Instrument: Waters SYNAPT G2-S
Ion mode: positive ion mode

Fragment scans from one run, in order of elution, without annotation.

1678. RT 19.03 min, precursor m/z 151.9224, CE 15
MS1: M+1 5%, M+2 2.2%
128.448:58 135.045:100

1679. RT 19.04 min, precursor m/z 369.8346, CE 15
103.075:54 125.898:38 145.033:42 171.859:72 177.041:42 198.885:38 200.031:38 210.870:44 212.848:46 222.849:46 227.792:58 231.860:40 246.837:42 249.827:84 264.805:40 269.833:100 279.848:40 290.834:44 294.847:66 295.793:42 299.325:90 355.262:56

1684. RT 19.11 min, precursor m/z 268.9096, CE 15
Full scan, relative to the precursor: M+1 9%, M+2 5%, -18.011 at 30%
123.159:21 159.004:50 162.916:20 171.857:100 173.133:22 176.881:17 178.904:17 186.053:28 190.013:19 191.829:24 191.846:21 192.873:35 194.876:26 198.954:28 199.863:26 208.907:25 209.872:29 210.882:34 212.835:28 228.894:20 232.094:28 233.863:23

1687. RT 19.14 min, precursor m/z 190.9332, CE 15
117.057:44 131.018:46 132.901:43 135.004:54 135.044:37 144.865:37 150.916:100 161.933:36 177.143:41

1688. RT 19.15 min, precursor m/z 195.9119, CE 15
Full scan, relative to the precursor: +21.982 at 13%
120.955:60 136.052:33 137.918:41 145.078:83 163.962:69 171.939:100 181.093:31 186.217:35 193.083:62

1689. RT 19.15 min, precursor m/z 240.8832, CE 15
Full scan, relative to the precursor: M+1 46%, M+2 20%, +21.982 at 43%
122.946:41 130.897:24 133.917:100 134.908:38 135.996:28 141.086:40 145.852:31 149.908:43 150.913:43 156.094:26 156.971:28 170.909:34 172.864:86 173.878:38 174.882:24 192.925:38 193.852:45 193.934:41 223.915:24 237.073:24

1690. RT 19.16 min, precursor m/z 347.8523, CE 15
119.037:8 136.059:15 149.008:11 155.883:8 169.862:9 203.840:11 204.834:100 210.876:8 210.991:8 222.845:14 248.828:17 254.875:12 256.115:9 262.842:8 265.835:7 266.833:26 266.841:16 284.837:13 284.848:20 311.841:8 324.164:8 344.207:9

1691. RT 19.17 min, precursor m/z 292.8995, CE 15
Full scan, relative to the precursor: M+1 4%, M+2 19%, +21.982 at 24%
112.924:65 151.881:65 153.968:80 160.936:58 165.030:45 175.043:55 188.864:60 189.871:100 190.936:75 192.867:45 205.883:50 209.875:73 211.890:48 212.871:68 218.827:65 232.827:78 234.930:48 234.986:80 255.874:57 284.201:48 288.803:60 288.855:70

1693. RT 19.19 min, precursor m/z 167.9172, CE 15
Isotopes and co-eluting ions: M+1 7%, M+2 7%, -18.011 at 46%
144.681:49 158.830:100 162.640:85

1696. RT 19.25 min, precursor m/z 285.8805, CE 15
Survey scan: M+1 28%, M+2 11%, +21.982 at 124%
131.922:6 148.043:6 171.857:8 171.861:9 172.868:6 192.871:25 194.897:10 209.874:100 210.880:33 211.871:13 211.887:7 212.868:12 217.002:7 220.872:10 220.878:6 227.885:24 228.885:6 230.880:7 247.878:8 248.923:12 250.899:6 250.905:8

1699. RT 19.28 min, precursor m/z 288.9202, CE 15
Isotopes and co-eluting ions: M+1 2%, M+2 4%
116.934:43 132.906:53 154.899:47 168.924:67 172.862:100 184.889:73 192.873:47 196.825:43 197.869:67 210.870:44 211.845:51 211.861:49 217.181:73 218.869:59 224.928:67 228.830:49 229.874:77 229.880:66 230.823:71 230.890:53 232.831:45 232.901:57

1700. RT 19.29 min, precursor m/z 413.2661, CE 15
136.063:39 175.123:40 194.933:39 204.836:50 208.904:32 212.908:33 226.809:26 227.142:35 248.798:30 248.829:43 260.770:70 265.812:39 276.761:36 282.285:32 282.822:100 287.780:26 304.755:29 309.795:55 311.827:48 347.283:45 370.844:35 379.790:29

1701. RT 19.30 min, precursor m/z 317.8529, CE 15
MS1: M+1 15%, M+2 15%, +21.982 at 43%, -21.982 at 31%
120.955:24 132.903:24 133.905:42 144.868:25 148.920:36 168.923:24 169.867:37 170.914:22 171.864:22 171.872:27 172.863:46 180.923:27 194.912:64 196.061:22 200.830:37 232.835:91 234.848:42 235.855:100 236.056:27 258.891:22 284.895:36 299.901:70

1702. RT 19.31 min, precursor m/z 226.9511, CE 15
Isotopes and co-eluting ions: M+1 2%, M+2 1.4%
128.908:45 132.905:52 133.900:73 133.916:30 134.908:28 134.921:28 136.914:28 149.903:94 149.908:100 151.916:56 156.889:58 167.919:51 168.182:43 185.929:54 202.895:39

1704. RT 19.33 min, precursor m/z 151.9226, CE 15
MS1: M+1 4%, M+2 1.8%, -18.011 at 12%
101.592:48 105.218:76 107.347:59 119.364:85 131.491:100 136.158:57

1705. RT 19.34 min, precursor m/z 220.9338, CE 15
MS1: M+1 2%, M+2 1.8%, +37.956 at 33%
128.031:13 130.910:16 131.917:25 133.912:30 134.917:17 135.900:14 136.919:13 140.963:14 150.916:17 151.922:100 152.917:25 165.073:13 167.057:26 178.899:31 178.912:16 181.936:15 197.983:14 203.073:18

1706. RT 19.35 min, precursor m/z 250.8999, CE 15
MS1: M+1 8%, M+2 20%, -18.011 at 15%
111.868:14 120.916:18 124.899:20 132.905:100 133.914:51 133.922:21 134.914:20 149.909:65 150.915:39 160.930:20 167.917:38 170.869:23 171.856:34 172.860:17 176.899:29 182.916:18 187.875:15 191.982:15 209.188:38 209.846:22 212.165:20 222.087:17

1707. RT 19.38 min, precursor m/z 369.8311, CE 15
111.916:49 120.970:46 133.017:51 160.997:59 192.116:57 197.088:100 207.840:65 221.838:68 227.849:49 235.831:43 236.835:70 236.863:59 251.802:51 262.789:54 282.117:62 287.844:54 290.785:49 291.834:43 302.093:59 309.876:70 328.796:51 343.863:59

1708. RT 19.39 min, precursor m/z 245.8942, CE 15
130.908:100 132.901:33 140.964:33 156.891:47 192.879:80

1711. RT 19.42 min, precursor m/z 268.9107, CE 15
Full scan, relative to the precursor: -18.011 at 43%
132.903:100 136.066:45 150.876:41 155.878:45 179.905:49 183.185:53 188.109:43 191.876:69 192.870:55 194.870:58 205.867:61 206.923:53 207.879:92 209.866:65 211.871:56 212.882:41 212.951:67 222.916:63 227.885:47 229.885:43 236.866:49 251.314:47

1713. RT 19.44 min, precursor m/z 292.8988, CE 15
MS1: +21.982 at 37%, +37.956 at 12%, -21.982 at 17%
128.060:60 129.872:45 164.928:81 164.934:79 169.077:57 188.876:52 194.873:100 202.895:50 204.092:52 205.847:45 206.927:74 207.897:95 209.878:74 220.885:55 228.791:60 234.271:100 235.797:52 237.876:52 250.865:55 258.897:60 260.896:50 268.841:69

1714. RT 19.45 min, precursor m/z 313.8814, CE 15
122.949:39 140.914:86 156.856:53 157.063:92 171.858:69 187.835:45 189.842:80 189.852:55 194.879:59 194.909:84 201.045:69 209.877:63 210.904:49 212.861:53 215.834:53 215.857:100 224.916:51 233.835:49 233.841:86 270.794:41 276.821:63 311.089:51

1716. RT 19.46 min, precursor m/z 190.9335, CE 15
107.051:12 108.052:5 122.968:6 129.989:8 132.906:100 134.892:5 138.967:10 140.968:5 166.803:10 168.928:6

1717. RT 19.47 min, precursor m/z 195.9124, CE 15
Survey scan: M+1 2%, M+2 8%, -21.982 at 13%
136.892:38 138.954:81 140.904:76 141.832:100 148.908:43 150.961:51 156.887:43 182.074:57

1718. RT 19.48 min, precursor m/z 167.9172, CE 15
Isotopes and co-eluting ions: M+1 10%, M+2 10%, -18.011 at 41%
143.939:100

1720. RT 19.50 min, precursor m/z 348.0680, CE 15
136.061:30 204.830:52 204.836:85 205.054:18 205.836:23 205.860:17 209.871:23 210.840:19 222.840:25 230.837:18 248.829:100 256.847:17 265.835:20 266.831:44 267.855:30 269.840:17 287.846:21 302.824:24 309.796:37 310.803:32 311.834:27 311.840:25

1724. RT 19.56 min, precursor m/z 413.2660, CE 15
181.029:58 193.204:36 198.830:34 198.995:36 213.832:35 241.061:39 251.832:38 264.808:65 272.026:35 279.810:32 283.806:49 299.810:46 308.798:39 319.751:55 324.767:34 352.758:42 355.808:58 355.901:46 366.873:32 370.851:39 373.814:83 413.266:100

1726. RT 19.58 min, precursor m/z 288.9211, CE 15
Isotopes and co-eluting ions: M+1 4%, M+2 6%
132.901:44 145.075:35 156.891:51 173.865:46 209.872:100 210.872:78 210.879:49 211.035:35 211.887:35 212.865:34 212.870:47 216.882:38 224.913:33 229.875:70 230.836:78 232.826:62 236.876:65 238.838:98 242.949:59 248.840:49 250.894:59 258.891:40

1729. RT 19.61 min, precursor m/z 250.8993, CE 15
116.929:31 119.902:25 130.898:40 132.902:100 133.909:19 139.034:25 140.913:39 148.909:20 148.924:19 149.906:29 149.911:73 151.922:68 158.890:22 160.861:39 160.912:21 166.912:22 167.919:24 183.919:22 185.974:29 212.919:38 224.148:22 236.819:32

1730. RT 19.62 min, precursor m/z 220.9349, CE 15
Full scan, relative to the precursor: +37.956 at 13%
107.060:31 113.905:26 130.908:62 131.915:22 132.901:24 132.905:77 133.906:34 133.911:23 134.914:35 138.960:20 138.966:82 139.884:26 147.913:53 149.905:24 150.905:45 151.923:64 152.058:28 157.023:22 163.106:26 166.064:34 177.053:100 190.099:72
